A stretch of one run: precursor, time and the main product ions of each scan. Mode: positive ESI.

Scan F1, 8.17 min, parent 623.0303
BEGIN PEAKS
289.9489: 141
331.9535: 168
351.9611: 148
393.9667: 262
413.9770: 196
415.9706: 137
455.9860: 189
457.9830: 122
475.9926: 381
477.9891: 443
540.0071: 1000
541.0109: 161
558.0208: 350
623.0333: 771
END PEAKS

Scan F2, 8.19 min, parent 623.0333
BEGIN PEAKS
267.9333: 93
287.9507: 94
291.9398: 94
351.9265: 95
393.9660: 375
413.9781: 130
415.9737: 141
455.9791: 170
475.9915: 252
477.9872: 397
540.0051: 1000
541.0160: 102
558.0143: 356
623.0283: 831
END PEAKS

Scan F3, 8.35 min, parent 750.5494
BEGIN PEAKS
146.9798: 100
184.0734: 1000
185.0757: 79
307.2988: 69
359.2554: 184
360.2530: 59
387.2908: 43
392.2877: 80
END PEAKS

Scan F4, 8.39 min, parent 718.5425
BEGIN PEAKS
184.0724: 1000
185.0758: 59
239.2363: 69
265.2474: 60
308.2898: 44
577.5200: 516
578.5192: 163
579.5167: 50
END PEAKS

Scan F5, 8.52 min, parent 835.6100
BEGIN PEAKS
146.9812: 195
184.0731: 1000
185.0744: 70
648.5015: 156
649.5032: 103
772.5075: 56
831.5587: 49
END PEAKS

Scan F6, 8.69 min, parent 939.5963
BEGIN PEAKS
146.9837: 142
184.0755: 61
627.5282: 63
628.5338: 74
751.4800: 64
751.5415: 67
752.5198: 82
797.5173: 74
810.6016: 158
811.5984: 98
856.5945: 55
937.5285: 187
937.5839: 292
939.6035: 1000
END PEAKS

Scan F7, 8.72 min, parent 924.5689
BEGIN PEAKS
146.9799: 613
627.5291: 125
673.4327: 128
673.5215: 501
674.4899: 154
788.5309: 117
797.5153: 445
798.5238: 175
810.5751: 140
856.5056: 296
856.5853: 1000
857.5829: 310
858.5844: 197
921.9922: 287
END PEAKS

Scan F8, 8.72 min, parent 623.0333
BEGIN PEAKS
289.9468: 164
331.9539: 114
351.9571: 124
393.9702: 323
413.9753: 141
415.9672: 124
455.9916: 259
475.9954: 157
477.9937: 336
539.9227: 102
540.0008: 1000
541.0054: 159
558.0121: 329
623.0295: 892
END PEAKS

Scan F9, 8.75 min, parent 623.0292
BEGIN PEAKS
289.9380: 115
331.9391: 93
351.9467: 82
353.9550: 84
393.9611: 224
413.9769: 183
415.9713: 174
455.9744: 117
475.9900: 229
477.9813: 373
540.0074: 898
541.0087: 207
558.0163: 287
623.0314: 1000
END PEAKS

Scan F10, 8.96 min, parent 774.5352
BEGIN PEAKS
164.0080: 102
184.0731: 1000
185.0780: 52
307.2970: 50
385.2737: 118
731.4913: 89
774.5413: 51
END PEAKS

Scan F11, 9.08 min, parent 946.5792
BEGIN PEAKS
146.9783: 564
226.9586: 107
526.3242: 70
605.5050: 87
605.5612: 131
606.5428: 85
627.5280: 328
628.5282: 150
751.5263: 334
752.5283: 220
810.5977: 1000
811.6053: 325
812.6273: 85
830.5647: 67
END PEAKS

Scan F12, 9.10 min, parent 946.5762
BEGIN PEAKS
146.9812: 309
336.9283: 111
605.5421: 168
627.5179: 242
628.5209: 173
751.5234: 320
752.4808: 185
752.5262: 134
810.4252: 121
810.5133: 144
810.6023: 1000
811.5396: 203
811.6105: 381
812.6047: 118
END PEAKS

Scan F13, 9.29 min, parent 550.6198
BEGIN PEAKS
102.1020: 32
139.0805: 31
162.0447: 38
201.0334: 36
216.9139: 36
218.9140: 49
270.2503: 34
296.3285: 72
298.3310: 34
298.3540: 56
488.2842: 28
507.3564: 40
508.3558: 33
550.6277: 1000
END PEAKS

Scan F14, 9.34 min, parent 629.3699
BEGIN PEAKS
154.1307: 47
158.9686: 60
190.9214: 62
216.9254: 55
218.9078: 67
226.9560: 164
243.8911: 41
299.1263: 56
299.1917: 44
355.0656: 44
560.2818: 44
586.5027: 41
627.5650: 66
629.3731: 1000
END PEAKS

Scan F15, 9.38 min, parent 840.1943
BEGIN PEAKS
146.9792: 149
164.0076: 82
184.0717: 958
185.0768: 102
186.0883: 95
200.9485: 133
216.9125: 124
226.9488: 240
362.9138: 97
837.1907: 769
838.1874: 1000
838.5289: 122
838.5740: 94
840.1970: 616
END PEAKS

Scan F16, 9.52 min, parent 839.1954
BEGIN PEAKS
146.9761: 102
184.0365: 70
184.0728: 1000
185.0745: 168
186.0694: 47
216.9180: 72
226.9529: 156
362.9251: 59
652.5106: 51
835.5973: 71
836.5734: 55
837.1084: 116
837.1969: 291
839.1917: 197
END PEAKS

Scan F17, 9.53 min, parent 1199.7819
BEGIN PEAKS
810.6188: 13
857.5183: 12
1197.7017: 49
1197.7745: 46
1199.7799: 1000
END PEAKS

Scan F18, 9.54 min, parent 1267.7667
BEGIN PEAKS
810.5887: 53
1199.4531: 41
1199.6715: 208
1199.7767: 1000
1200.5927: 57
1200.7833: 912
1201.6515: 41
1201.7770: 327
1202.8035: 89
1267.7592: 53
END PEAKS

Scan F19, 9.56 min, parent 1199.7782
BEGIN PEAKS
184.0614: 14
226.9505: 17
760.7400: 13
810.5613: 20
811.6108: 18
841.3076: 12
1197.7444: 35
1199.7756: 1000
END PEAKS

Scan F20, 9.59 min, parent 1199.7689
BEGIN PEAKS
146.9727: 67
158.9651: 60
226.9525: 109
420.8613: 67
810.5935: 122
811.5764: 102
811.6140: 94
830.5878: 91
856.5336: 109
856.5753: 133
857.5703: 152
1195.7626: 67
1197.7715: 586
1199.7692: 1000
END PEAKS

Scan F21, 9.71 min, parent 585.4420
BEGIN PEAKS
158.9303: 45
158.9665: 69
176.0619: 49
200.9490: 56
206.8858: 56
216.9160: 46
446.9939: 50
447.3428: 45
529.3792: 46
530.3936: 59
585.4499: 1000
END PEAKS

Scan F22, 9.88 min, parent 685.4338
BEGIN PEAKS
685.4342: 1000
END PEAKS

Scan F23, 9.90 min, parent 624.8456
BEGIN PEAKS
158.9648: 73
216.9218: 155
226.9521: 318
393.9758: 53
475.9698: 40
478.9790: 48
540.0135: 150
558.0207: 92
622.0289: 1000
622.9348: 54
623.0285: 187
END PEAKS

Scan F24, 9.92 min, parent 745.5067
BEGIN PEAKS
135.0040: 49
164.0084: 46
184.0703: 110
200.9537: 131
216.9082: 49
226.9508: 81
270.9764: 123
685.2599: 45
685.3481: 133
685.4363: 1000
686.3042: 51
686.4417: 547
687.4460: 98
743.6735: 46
END PEAKS

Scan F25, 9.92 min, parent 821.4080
BEGIN PEAKS
157.0835: 68
184.0728: 44
226.9521: 57
685.2234: 41
685.4344: 1000
686.4354: 491
687.4382: 150
END PEAKS

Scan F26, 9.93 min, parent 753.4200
BEGIN PEAKS
216.9209: 100
226.9477: 92
615.4881: 78
616.4949: 46
685.2999: 83
685.4330: 1000
686.4393: 465
687.4442: 110
688.4526: 41
END PEAKS

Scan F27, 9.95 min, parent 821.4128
BEGIN PEAKS
157.0778: 97
158.9624: 111
184.0705: 215
216.9181: 176
218.9225: 75
226.9525: 397
270.9612: 55
410.8488: 61
573.4825: 45
616.4962: 56
685.2852: 57
685.4338: 1000
686.4342: 456
687.4404: 213
END PEAKS

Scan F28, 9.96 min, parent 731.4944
BEGIN PEAKS
158.9615: 54
184.0766: 149
200.9583: 62
216.9244: 79
226.9561: 68
665.5208: 97
666.5189: 42
685.4272: 63
686.4308: 641
687.4436: 1000
688.3632: 41
688.4449: 159
729.6434: 42
END PEAKS

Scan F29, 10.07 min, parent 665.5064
BEGIN PEAKS
158.9654: 51
175.0271: 68
200.9510: 269
216.9078: 49
216.9233: 56
226.9518: 181
283.2551: 61
311.2893: 1000
312.2962: 251
326.8872: 63
383.1210: 50
422.9457: 49
495.2548: 120
663.6065: 54
END PEAKS

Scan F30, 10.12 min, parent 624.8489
BEGIN PEAKS
158.9616: 220
216.9221: 426
218.9205: 148
226.9516: 453
294.9391: 51
393.9768: 119
475.9939: 80
477.9595: 52
477.9975: 83
539.9904: 111
558.0074: 70
622.0297: 1000
622.9662: 73
623.0443: 172
END PEAKS

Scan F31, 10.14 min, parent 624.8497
BEGIN PEAKS
158.9634: 186
200.9555: 71
216.9233: 388
218.9187: 110
226.9520: 592
227.9621: 43
413.9786: 72
477.9921: 114
540.0049: 230
558.0233: 60
621.9528: 152
622.0297: 1000
622.9841: 72
623.0290: 239
END PEAKS

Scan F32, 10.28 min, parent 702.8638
BEGIN PEAKS
135.0011: 57
158.9611: 354
184.0684: 150
226.9495: 1000
227.9563: 47
294.9325: 66
362.9251: 132
430.9169: 74
700.5934: 60
END PEAKS

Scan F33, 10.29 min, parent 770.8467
BEGIN PEAKS
97.0548: 46
146.9829: 109
153.0485: 46
158.9625: 208
162.0497: 55
174.0550: 46
184.0727: 200
216.9207: 55
226.9516: 1000
227.9463: 76
294.9357: 130
362.9280: 118
430.9171: 110
768.6759: 47
END PEAKS

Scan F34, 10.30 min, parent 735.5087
BEGIN PEAKS
184.0692: 91
226.9436: 61
667.5236: 1000
668.5278: 455
669.5297: 109
END PEAKS

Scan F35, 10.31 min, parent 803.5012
BEGIN PEAKS
134.9992: 50
146.9795: 55
184.0695: 58
226.9491: 114
270.9820: 62
667.3788: 66
667.5253: 1000
668.4201: 61
668.5300: 402
669.5356: 136
801.6774: 41
END PEAKS

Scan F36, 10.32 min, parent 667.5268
BEGIN PEAKS
134.9965: 57
158.9649: 172
167.0539: 64
200.9414: 89
213.0138: 37
226.9493: 230
270.9762: 57
303.1652: 39
311.2211: 49
311.2896: 686
312.1067: 42
312.2868: 179
569.4482: 34
667.5236: 1000
END PEAKS

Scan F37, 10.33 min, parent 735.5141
BEGIN PEAKS
184.0751: 137
226.9516: 50
667.3549: 46
667.5250: 1000
668.5334: 515
669.5106: 98
669.5387: 107
END PEAKS

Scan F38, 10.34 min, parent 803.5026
BEGIN PEAKS
158.9631: 83
184.0718: 265
200.9500: 65
226.9458: 152
268.9597: 43
270.9699: 68
362.9306: 52
667.4062: 72
667.5258: 1000
668.3964: 46
668.5309: 430
669.4983: 98
669.5453: 122
801.6796: 44
END PEAKS

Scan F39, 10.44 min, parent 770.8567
BEGIN PEAKS
158.9632: 208
184.0752: 137
226.9520: 1000
228.9620: 42
294.9102: 48
294.9467: 48
362.9220: 169
430.9121: 92
643.5292: 134
644.5071: 49
END PEAKS

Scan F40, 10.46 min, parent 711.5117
BEGIN PEAKS
135.0018: 89
158.9668: 96
177.0712: 70
186.9940: 74
216.9179: 89
226.9513: 208
327.2241: 69
643.3751: 153
643.5319: 1000
644.4596: 125
644.5200: 434
645.5089: 69
645.5731: 82
708.1508: 61
END PEAKS

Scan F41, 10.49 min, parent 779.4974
BEGIN PEAKS
135.0023: 67
146.9829: 440
158.9595: 110
200.9506: 64
226.9501: 93
315.0024: 67
577.4791: 70
577.5203: 80
599.5081: 81
643.5255: 1000
644.4627: 94
644.5286: 333
645.5328: 174
723.4884: 114
END PEAKS

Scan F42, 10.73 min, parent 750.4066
BEGIN PEAKS
184.0698: 42
216.9239: 59
218.9243: 45
226.9505: 118
270.9727: 62
709.2438: 53
709.2988: 223
709.3789: 1000
710.3038: 47
710.3910: 365
711.3802: 484
712.3810: 168
748.5621: 49
END PEAKS

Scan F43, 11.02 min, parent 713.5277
BEGIN PEAKS
158.9666: 172
216.9341: 78
226.9510: 273
327.2231: 69
328.2247: 78
625.4854: 66
645.5429: 1000
646.4520: 107
646.5461: 379
647.5637: 133
711.6537: 55
END PEAKS

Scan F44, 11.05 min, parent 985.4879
BEGIN PEAKS
158.9645: 214
226.9515: 1000
227.9428: 73
270.9808: 75
294.9491: 46
362.9298: 99
723.4387: 62
723.5090: 63
782.5627: 153
783.5856: 65
850.6979: 50
END PEAKS

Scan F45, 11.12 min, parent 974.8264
BEGIN PEAKS
158.9468: 70
184.0608: 53
200.9598: 55
226.9519: 1000
294.9382: 107
352.8936: 60
362.8664: 68
362.9189: 401
430.8395: 77
430.9088: 486
498.8942: 144
562.8660: 58
566.8815: 60
634.8698: 54
END PEAKS

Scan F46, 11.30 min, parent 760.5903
BEGIN PEAKS
158.9606: 59
184.0722: 1000
185.0768: 82
216.9232: 225
226.9503: 334
270.9614: 74
352.8702: 97
352.8994: 118
362.9337: 77
420.8880: 126
422.8822: 58
757.5060: 69
757.6590: 83
758.6614: 60
END PEAKS

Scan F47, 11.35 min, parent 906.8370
BEGIN PEAKS
146.9771: 71
158.9644: 55
226.9516: 1000
270.9801: 42
294.9385: 163
362.9213: 276
430.8271: 47
430.9139: 210
498.8916: 100
END PEAKS

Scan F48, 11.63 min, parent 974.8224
BEGIN PEAKS
158.9563: 106
200.9517: 43
226.9514: 1000
227.9526: 62
270.9757: 45
294.9375: 48
362.8791: 87
362.9284: 495
430.8302: 48
430.9130: 355
498.9007: 129
566.8904: 133
634.8882: 75
911.2078: 49
END PEAKS

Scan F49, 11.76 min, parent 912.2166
BEGIN PEAKS
158.9626: 54
226.9507: 382
227.9560: 64
239.0594: 58
239.0932: 91
240.0937: 54
270.9723: 70
299.0569: 76
355.0652: 88
357.0633: 58
359.0229: 97
362.9225: 56
430.9123: 69
912.2105: 1000
END PEAKS

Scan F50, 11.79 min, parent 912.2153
BEGIN PEAKS
135.0027: 92
158.9625: 109
167.0556: 88
226.9479: 603
239.0815: 90
299.0607: 100
301.0505: 178
355.0692: 98
359.0703: 86
362.9182: 91
416.0373: 78
430.0854: 108
431.0833: 122
912.2150: 1000
END PEAKS

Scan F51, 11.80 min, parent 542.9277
BEGIN PEAKS
132.9944: 83
133.9852: 57
134.0132: 138
135.0032: 1000
136.0078: 59
158.9625: 101
173.9804: 50
200.9516: 117
201.9516: 85
202.9899: 70
226.9494: 66
256.2384: 53
270.9765: 150
293.0789: 51
END PEAKS

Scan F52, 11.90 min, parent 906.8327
BEGIN PEAKS
158.9641: 91
167.0517: 76
226.9523: 1000
239.0997: 73
294.9331: 165
299.0533: 48
355.0700: 223
356.0747: 48
359.0182: 53
362.9245: 308
429.0866: 110
430.0900: 49
430.9149: 188
498.9142: 87
END PEAKS

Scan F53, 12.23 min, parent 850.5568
BEGIN PEAKS
146.9474: 90
146.9810: 1000
158.9647: 137
226.9485: 407
362.9265: 119
577.5228: 210
578.5215: 100
599.4975: 346
600.5039: 117
723.4982: 517
724.5027: 145
782.5670: 757
783.5640: 284
784.5840: 93
END PEAKS

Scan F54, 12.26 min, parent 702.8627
BEGIN PEAKS
158.9641: 226
184.0722: 162
226.9507: 1000
362.9239: 94
END PEAKS

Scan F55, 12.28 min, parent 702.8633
BEGIN PEAKS
158.9643: 198
184.0729: 162
226.9511: 1000
362.9256: 106
430.9110: 42
END PEAKS

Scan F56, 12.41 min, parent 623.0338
BEGIN PEAKS
289.9434: 100
331.9437: 110
351.9572: 141
393.9709: 255
413.9762: 135
415.9594: 142
455.9835: 219
457.9833: 98
475.9930: 274
477.9863: 430
540.0041: 1000
540.9996: 127
558.0165: 403
623.0329: 825
END PEAKS

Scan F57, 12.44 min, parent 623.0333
BEGIN PEAKS
287.9468: 71
289.9450: 81
331.9527: 105
393.9697: 241
413.9758: 121
415.9663: 129
455.9900: 215
457.9856: 75
475.9926: 213
477.9873: 403
540.0034: 1000
541.0095: 129
558.0175: 357
623.0347: 970
END PEAKS

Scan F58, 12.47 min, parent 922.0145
BEGIN PEAKS
226.9522: 65
301.1386: 82
582.8209: 41
715.2871: 49
789.9705: 42
790.0190: 44
922.0183: 1000
END PEAKS

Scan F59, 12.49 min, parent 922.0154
BEGIN PEAKS
301.1458: 161
537.8291: 42
579.0871: 42
687.6465: 42
737.9143: 42
790.0189: 44
922.0096: 1000
END PEAKS

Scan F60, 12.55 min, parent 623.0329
BEGIN PEAKS
289.9445: 84
331.9557: 103
351.9630: 88
393.9704: 211
413.9746: 160
415.9735: 129
455.9892: 223
457.9843: 71
475.9937: 248
477.9890: 394
540.0067: 1000
541.0085: 122
558.0198: 329
623.0332: 939
END PEAKS

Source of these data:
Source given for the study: animalia
Instrument: maXis
Preparation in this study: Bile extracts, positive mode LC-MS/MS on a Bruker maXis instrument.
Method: positive mode LC-MS/MS, maXis
Material: bile
Data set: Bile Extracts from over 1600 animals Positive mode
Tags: Bile Acids, Animals, Bile Salts
